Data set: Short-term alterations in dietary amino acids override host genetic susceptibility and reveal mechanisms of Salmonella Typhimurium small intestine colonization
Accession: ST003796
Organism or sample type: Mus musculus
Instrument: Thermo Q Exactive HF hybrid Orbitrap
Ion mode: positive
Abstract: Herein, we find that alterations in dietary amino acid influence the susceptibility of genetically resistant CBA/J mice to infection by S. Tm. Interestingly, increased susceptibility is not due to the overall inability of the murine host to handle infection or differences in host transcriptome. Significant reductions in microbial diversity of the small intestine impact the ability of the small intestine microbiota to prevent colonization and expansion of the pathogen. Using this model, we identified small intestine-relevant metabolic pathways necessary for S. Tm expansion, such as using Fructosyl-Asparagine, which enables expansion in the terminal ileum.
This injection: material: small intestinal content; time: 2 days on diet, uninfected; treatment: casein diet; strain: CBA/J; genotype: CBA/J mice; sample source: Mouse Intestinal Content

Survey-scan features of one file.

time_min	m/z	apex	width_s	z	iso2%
5.75	678.2932	9.6e5	4	1	-
5.75	416.2288	6.2e5	5	-	-
5.75	555.1331	3.7e6	5	1	7
5.75	92.0371	6.5e5	15	-	-
5.76	539.1592	3.2e6	4	1	5
5.76	203.1390	2.9e6	4	-	-
5.76	171.1734	1.9e6	1	-	-
5.76	622.3305	1.0e6	7	1	-
5.76	281.0741	6.6e5	5	1	-
5.76	537.2187	6.0e5	4	-	-
5.76	166.0862	7.0e5	19	-	-
5.76	162.1166	6.1e5	2	-	-
5.77	621.3270	3.6e6	7	-	-
5.77	162.0760	2.7e6	4	-	-
5.77	342.1293	1.6e6	5	-	-
5.77	310.1758	7.5e5	6	1	-
5.78	279.1337	2.5e6	9	-	-
5.78	122.0711	7.5e5	2	-	-
5.78	777.4571	5.6e5	6	2	-
5.79	659.2829	1.0e6	4	1	-
5.79	643.3090	9.2e5	4	1	-
5.80	74.0964	3.8e6	6	-	-
5.81	122.0711	1.3e6	4	-	-
5.84	74.0964	3.3e6	2	-	-
5.89	695.3777	3.6e6	6	1	6
5.89	446.2605	6.9e5	21	-	-
5.90	182.0812	2.3e6	1	-	-
5.90	233.1495	1.9e6	8	1	-
5.91	623.2886	9.5e5	7	1	7
5.91	104.0706	7.7e5	6	-	-
5.94	486.2918	8.3e5	13	-	-
5.95	189.1233	3.3e6	11	1	-
5.95	211.1052	5.6e5	4	-	-
5.96	223.1075	1.4e6	6	1	-
5.96	810.4111	2.5e6	7	1	12
5.96	304.1864	7.3e5	16	-	-
5.98	119.0490	3.8e6	2	-	-
5.98	826.3850	1.1e6	6	-	-
5.98	453.2815	7.7e5	8	-	-
5.98	512.2688	7.4e5	6	1	-
5.98	282.1421	6.6e5	6	-	-
5.98	708.4282	6.5e5	10	1	-
5.98	617.4015	6.5e5	5	1	-
5.98	688.3867	6.1e5	7	1	-
5.98	80.1312	1.7e6	2	-	-
5.99	282.1194	2.1e6	5	1	-
6.00	91.0545	3.6e6	3	-	-
6.00	260.1603	3.2e6	9	1	-
6.00	95.0493	2.1e6	6	-	-
6.00	789.4326	1.8e6	7	-	-
6.00	490.2867	1.3e6	6	1	-
6.00	587.3394	6.6e5	7	1	-
6.00	331.1972	6.4e5	8	-	-
6.00	120.0523	5.4e5	6	-	-
6.00	403.2547	7.5e5	7	1	-
6.01	363.1546	1.7e6	5	1	-
6.01	204.0631	1.7e6	5	-	-
6.01	220.0369	6.4e5	5	-	-
6.02	166.0579	2.9e6	4	1	-
6.02	73.0842	2.5e6	2	-	-
6.02	184.0854	1.0e6	6	1	-
6.02	674.3710	6.6e5	8	-	-
6.03	80.1312	2.6e6	3	-	-
6.03	184.0878	7.3e5	6	-	-
6.03	306.1444	6.9e5	5	-	-
6.03	230.1247	5.7e5	5	-	-
6.03	121.0647	8.1e5	6	-	-
6.03	183.0784	6.5e5	7	-	-
6.03	162.1124	3.2e6	7	-	-
6.03	91.0545	3.2e6	3	-	-
6.03	460.2761	5.3e5	10	-	-
6.04	363.1692	1.1e6	6	1	-
6.04	694.4240	1.5e6	5	1	10
6.04	345.2129	1.1e6	6	1	-
6.04	796.4332	5.7e5	4	-	-
6.05	80.1312	2.6e6	4	-	-
6.05	316.1864	1.6e6	9	1	-
6.05	695.1331	1.1e6	4	1	-
6.05	859.4247	8.1e5	5	1	14
6.05	120.0903	7.5e5	8	-	-
6.05	546.3130	5.4e5	4	1	-
6.05	518.1532	3.5e6	4	1	5
6.05	73.0841	2.4e6	2	-	-
6.05	250.1283	1.7e6	6	1	-
6.05	182.0773	8.8e5	1	-	-
6.05	318.2021	7.6e5	5	-	-
6.05	447.2233	6.2e5	9	1	-
6.06	221.0953	1.3e6	5	1	-
6.06	205.1005	6.0e5	4	-	-
6.06	86.0968	5.5e5	3	-	-
6.06	795.4299	1.3e6	4	-	-
6.06	456.2812	1.1e6	9	1	-
6.06	430.2657	9.3e5	8	-	-
6.06	407.1955	5.9e5	5	1	-
6.06	359.0611	1.4e6	6	-	-
6.06	404.1925	1.1e6	6	-	-
6.06	692.4122	1.0e6	4	1	-
6.06	357.2128	5.4e5	9	-	-
6.07	454.1581	2.2e6	4	-	-
6.07	359.2285	7.1e5	5	1	-
6.07	375.2235	9.6e5	6	1	-
6.07	81.0339	9.1e5	5	-	-
6.07	481.3130	6.6e5	4	1	-
6.08	330.2020	1.2e6	10	1	-
6.08	866.4035	1.0e6	4	1	12
6.08	267.1337	1.1e6	6	1	-
6.08	229.1546	1.1e6	6	-	-
6.08	338.0824	5.6e5	6	-	-
6.09	734.4553	1.2e6	6	1	13
6.09	138.0549	8.8e5	2	-	-
6.10	397.2056	5.6e5	2	1	-
6.10	452.1425	5.4e5	3	-	-
6.10	74.0964	2.8e6	12	-	-
6.10	244.0791	9.5e5	2	-	-
6.10	381.0430	6.0e5	2	1	-
6.11	347.0946	1.0e6	2	1	-
6.11	138.0550	9.8e5	3	-	-
6.11	170.1627	5.8e5	6	-	-
6.11	367.7313	5.6e5	5	2	-
6.11	136.0757	2.0e6	2	-	-
6.11	226.0450	9.2e5	3	1	-
6.12	165.1313	1.1e6	6	-	-
6.12	138.0526	8.5e5	6	-	-
6.13	201.0522	3.3e6	3	-	-
6.13	90.9769	1.2e6	1	-	-
6.15	158.9641	1.9e6	1	-	-
6.15	412.1428	5.9e5	3	1	-
6.15	201.0522	3.7e6	5	1	-
6.15	434.1247	1.3e6	3	1	-
6.15	117.0675	6.3e5	3	-	-
6.16	193.1509	1.0e6	5	-	-
6.16	98.9843	1.0e6	6	-	-
6.16	570.0996	6.4e5	3	1	-
6.17	297.0795	3.6e6	4	1	-
6.17	365.0669	3.4e6	4	1	-
6.17	502.1120	9.7e5	3	-	-
6.17	382.0610	7.3e5	4	1	-
6.17	638.0868	5.6e5	3	1	-
6.17	501.0417	1.1e6	4	1	-
6.17	223.0341	2.7e6	5	1	-
6.17	705.0036	5.7e5	4	-	-
6.18	245.0160	2.3e6	5	1	-
6.18	637.0164	6.9e5	4	-	-
6.18	298.0247	6.7e5	6	-	-
6.19	499.9712	2.5e6	4	1	-
6.19	148.0038	2.1e6	2	-	-
6.19	433.0543	1.4e6	4	-	-
6.19	569.0291	1.0e6	4	-	-
6.19	201.0522	2.5e6	1	-	-
6.19	313.0032	9.7e5	4	-	-
6.19	380.9906	9.0e5	4	1	-
6.19	771.9206	6.9e5	5	-	-
6.20	363.9963	3.1e6	4	1	-
6.20	431.9839	3.1e6	4	1	-
6.20	567.9587	1.6e6	4	1	-
6.20	635.9460	1.1e6	4	-	-
6.20	703.9333	9.8e5	4	1	-
6.20	118.0861	2.7e6	2	-	-
6.20	702.8629	1.4e6	4	1	-
6.20	838.8376	7.9e5	4	-	-
6.20	228.9557	5.5e5	5	-	-
6.21	634.8756	1.9e6	4	1	6
6.21	770.8503	1.1e6	4	1	-
6.21	566.8884	2.7e6	4	-	-
6.21	307.0308	7.1e5	4	-	-
6.22	227.9547	1.5e6	5	-	-
6.22	375.0182	7.9e5	4	-	-
6.23	577.9102	1.0e6	4	1	-
6.23	713.8848	6.8e5	4	-	-
6.24	373.9479	2.9e6	4	1	-
6.24	441.9353	2.1e6	4	-	-
6.24	509.9229	1.6e6	4	1	6
6.24	758.3092	7.4e5	5	1	-
6.24	645.8973	7.1e5	4	1	-
6.24	237.9732	3.8e6	4	1	4
6.24	189.1234	9.5e5	3	1	-
6.24	117.0739	2.7e6	2	-	-
6.24	641.8403	6.5e5	4	2	-
6.24	652.8312	6.3e5	4	2	-
6.25	714.3453	1.9e6	5	-	-
6.25	128.0177	9.4e5	3	-	-
6.25	384.9695	7.1e5	4	-	-
6.25	316.9823	7.0e5	5	-	-
6.25	736.3273	6.3e5	4	1	-
6.25	639.2741	6.8e5	4	1	-
6.25	452.9570	5.8e5	4	-	-
6.26	189.1234	1.0e6	6	-	-
6.26	715.3490	6.7e5	6	1	9
6.27	128.0177	9.6e5	3	-	-
6.28	617.2923	2.0e6	6	1	7
6.30	219.1340	1.9e6	6	-	-
6.32	857.4472	8.1e5	6	2	-
6.32	203.1391	1.5e6	3	-	-
6.34	695.3782	1.1e6	6	1	-
6.34	155.0104	5.5e5	5	-	-
6.34	171.1690	2.3e6	9	-	-
6.35	203.1391	1.7e6	6	1	-
6.39	580.3062	5.9e5	3	1	-
6.39	294.1423	7.8e5	5	1	-
6.40	282.1423	3.3e6	5	1	-
6.40	401.2870	2.9e6	4	1	2
6.41	118.0861	2.8e6	26	-	-
6.41	272.1604	1.2e6	9	-	-
6.42	555.2537	8.9e5	6	1	-
6.42	468.2427	7.4e5	7	1	-
6.42	368.2291	6.2e5	4	1	-
6.42	260.1605	3.9e6	5	1	-
6.42	312.1528	2.9e6	6	1	-
6.42	539.1595	2.0e6	3	1	-
6.42	539.2799	1.6e6	5	1	-
6.42	480.2604	1.1e6	5	1	30
6.42	472.3492	1.0e6	5	1	-
6.42	367.1434	7.0e5	5	1	-
6.42	553.2956	5.8e5	12	1	-
6.43	517.2979	9.3e5	6	-	-
6.43	696.8598	5.6e5	4	2	-
6.43	281.0743	3.5e6	4	1	-
6.43	205.0683	3.3e6	5	1	-
6.43	339.1638	2.3e6	8	-	-
6.43	316.1866	1.5e6	5	1	11
6.43	277.0893	8.7e5	5	1	-
6.44	233.1496	3.8e6	4	1	-
6.44	662.3526	8.2e5	6	-	-
6.44	441.2489	5.9e5	4	-	-
6.44	290.1709	2.2e6	7	1	-
6.44	492.2486	1.3e6	4	-	-
6.44	328.1389	8.6e5	9	1	-
6.44	381.2106	6.2e5	6	1	-
6.44	283.1263	6.0e5	6	-	-
6.45	384.1145	3.4e6	4	1	-
6.45	383.1158	3.2e6	5	-	-
6.45	331.1974	2.7e6	6	1	-
6.45	317.1818	1.3e6	9	1	-
6.45	353.1793	1.0e6	10	-	-
6.45	758.3851	8.8e5	4	-	-
6.45	514.2305	8.5e5	5	1	-
6.45	330.2021	8.0e5	8	-	-
6.45	545.2540	1.1e6	5	1	-
6.45	549.3493	9.7e5	5	1	-
6.45	243.1339	7.0e5	5	-	-
6.45	359.2286	5.7e5	9	-	-
6.45	736.4033	5.5e5	5	2	-
6.45	407.2651	1.7e6	5	1	-
6.46	153.1584	4.0e6	2	-	-
6.46	244.0791	6.5e5	5	-	-
6.46	86.0968	5.4e5	12	-	-
6.46	510.2537	8.8e5	7	-	-
6.46	756.8796	7.9e5	4	2	-
6.46	639.3707	7.2e5	6	1	-
6.46	219.0266	5.6e5	6	-	-
6.47	502.2870	9.8e5	8	-	-
6.47	182.0813	7.7e5	8	1	-
6.47	624.3310	5.9e5	4	1	-
6.47	524.2692	1.1e6	7	1	10
6.48	295.1288	3.0e6	4	1	-
6.48	233.0632	9.4e5	6	-	-
6.48	284.1006	6.6e5	7	-	-
6.48	281.1131	6.2e5	4	-	-
6.48	383.1899	9.1e5	8	1	-
6.48	336.1546	6.7e5	5	1	-
6.49	906.4402	6.0e5	5	1	-
6.49	488.2713	1.3e6	8	-	-
6.49	637.3188	6.8e5	5	-	-
6.50	343.1974	7.5e5	19	-	-
6.51	523.2850	1.5e6	5	1	-
6.51	486.1992	1.3e6	4	1	-
6.51	501.3029	1.2e6	6	1	-
6.51	304.1866	1.6e6	7	1	-
6.51	659.3008	1.3e6	4	-	-
6.51	326.1685	1.2e6	6	1	-
6.51	275.1000	5.3e5	8	-	-
6.52	464.2172	1.3e6	6	1	-
6.53	365.1816	1.2e6	7	-	-
6.53	297.1444	8.3e5	6	-	-
6.53	402.2346	9.9e5	6	1	-
6.54	452.2477	1.1e6	6	1	-
6.54	424.2163	8.0e5	7	1	-
6.54	650.3117	3.5e6	6	1	6
6.54	430.2659	1.1e6	8	-	-
6.55	213.1234	4.0e6	8	-	-
6.55	212.1047	1.5e6	5	1	-
6.56	632.3249	5.7e5	6	1	-
6.56	273.0878	5.6e5	6	-	-
6.56	687.4032	1.0e6	5	1	-
6.56	494.2585	3.0e6	5	1	4
6.56	462.2317	5.4e5	16	-	-
6.57	241.1158	2.0e6	6	1	-
6.57	573.3969	8.7e5	5	1	-
6.57	544.2411	7.3e5	5	1	-
6.57	359.1323	1.3e6	5	1	-
6.58	472.2765	3.2e6	6	1	-
6.58	337.1504	1.8e6	6	1	-
6.58	522.2592	7.1e5	6	1	-
6.59	251.1060	2.7e6	6	1	5
6.59	354.1633	1.1e6	11	1	-
6.59	401.2869	8.3e5	5	1	-
6.59	953.6024	2.8e6	5	1	17
6.59	312.1528	1.7e6	7	-	-
6.59	504.3179	1.2e6	8	1	-
6.59	334.1970	6.5e5	5	1	-
6.60	634.3919	1.1e6	4	1	-
6.60	378.1674	6.7e5	7	-	-
6.60	375.1872	1.3e6	5	-	-
6.62	332.1814	3.9e6	9	1	-
6.62	204.0561	2.4e6	5	1	-
6.62	644.4338	1.5e6	5	-	-
6.62	120.0807	7.0e5	7	-	-
6.62	440.2502	5.6e5	18	-	-
6.62	302.1709	2.5e6	8	-	-
6.62	366.1659	1.9e6	5	-	-
6.62	346.1971	1.6e6	6	-	-
6.62	446.2608	8.2e5	6	1	-
6.63	510.3034	1.4e6	5	1	-
6.63	555.2747	6.7e5	6	-	-
6.63	665.3136	6.1e5	5	1	-
6.63	244.0792	5.9e5	4	-	-
6.63	383.1158	2.9e6	5	1	-
6.63	198.0973	2.0e6	3	-	-
6.63	884.4381	1.3e6	5	2	-
6.63	276.1441	1.2e6	9	-	-
6.63	533.2928	9.8e5	4	1	-
6.63	357.2130	9.8e5	8	1	-
6.63	489.2553	9.7e5	6	1	-
6.63	219.0266	8.3e5	5	-	-
6.63	403.2186	7.7e5	12	1	-
6.63	474.2557	7.0e5	7	1	-
6.63	180.0867	6.4e5	3	-	-
6.63	441.2342	5.8e5	8	-	-
6.63	895.4290	5.6e5	4	2	-
6.63	344.1815	3.9e6	6	-	-
6.63	324.1549	7.5e5	6	1	-
6.63	587.3396	6.2e5	5	-	-
6.63	415.2185	5.9e5	7	-	-
6.63	358.1970	5.5e5	7	1	-
6.64	247.1288	1.6e6	5	1	-
6.64	373.2808	4.0e6	5	1	-
6.64	376.1015	6.4e5	4	-	-
6.64	439.2183	6.1e5	6	1	-
6.65	345.1847	6.8e5	6	-	-
6.65	376.1535	5.6e5	5	-	-
6.65	311.1792	8.8e5	11	-	-
6.66	318.1658	1.8e6	5	1	-
6.66	207.0798	3.0e6	4	-	-
6.66	387.2235	9.9e5	8	1	-
6.66	843.3877	5.7e5	4	1	-
6.66	459.2447	5.6e5	7	1	-
6.66	340.1478	5.5e5	5	-	-
6.67	495.2923	1.1e6	4	1	-
6.67	359.2286	6.8e5	6	-	-
6.67	616.3662	3.1e6	5	1	5
6.67	333.1552	2.0e6	4	1	-
6.67	389.2028	5.8e5	6	1	-
6.67	229.0618	5.7e5	3	-	-
6.68	477.2124	2.1e6	4	-	-
6.68	260.1604	1.7e6	5	1	-
6.68	495.7940	6.5e5	4	2	-
6.69	197.0897	1.2e6	3	1	-
6.69	638.3479	1.0e6	4	1	-
6.69	353.1793	9.8e5	4	1	-
6.69	989.5771	8.3e5	4	1	-
6.69	252.0776	7.8e5	4	-	-
6.69	282.1423	7.6e5	4	1	-
6.69	141.0659	5.4e5	6	-	-
6.70	498.3396	1.3e6	10	1	-
6.70	342.1634	5.4e5	7	1	-
6.70	277.0893	2.1e6	5	1	-
6.71	362.1919	2.0e6	8	1	-
6.71	486.3648	1.2e6	5	1	-
6.72	188.1111	2.9e6	6	1	-
6.72	769.3544	8.8e5	5	-	-
6.73	729.4231	5.7e5	5	2	-
6.73	320.1815	1.6e6	7	1	-
6.73	731.3540	1.1e6	5	1	6
6.73	368.0728	6.1e5	5	1	-
6.74	127.0502	5.9e5	8	-	-
6.75	136.0618	8.7e5	7	-	-
6.76	347.0941	1.4e6	7	-	-
6.76	447.2447	7.2e5	7	1	-
6.76	352.1501	5.7e5	5	-	-
6.77	312.1528	1.4e6	4	-	-
6.77	361.2079	8.5e5	13	1	-
6.77	872.4125	7.7e5	4	2	-
6.77	1033.5227	7.2e5	5	-	-
6.78	148.0427	3.3e6	5	1	4
6.78	118.0861	1.6e6	13	-	-
6.78	290.1709	3.7e6	6	-	-
6.79	489.2664	2.2e6	5	1	-
6.79	294.1447	2.6e6	5	1	-
6.80	581.2907	6.8e5	5	1	-
6.81	283.1290	1.1e6	5	1	-
6.81	429.2342	6.0e5	6	-	-
6.81	559.3084	2.3e6	5	1	5
6.81	377.1916	7.1e5	21	-	-
6.81	248.1321	6.3e5	11	-	-
6.82	488.2503	7.8e5	17	-	-
6.82	258.1448	1.9e6	5	1	-
6.82	332.1814	1.8e6	6	1	-
6.82	430.2658	1.3e6	5	1	-
6.82	214.1267	8.0e5	21	-	-
6.83	304.1865	8.1e5	7	1	-
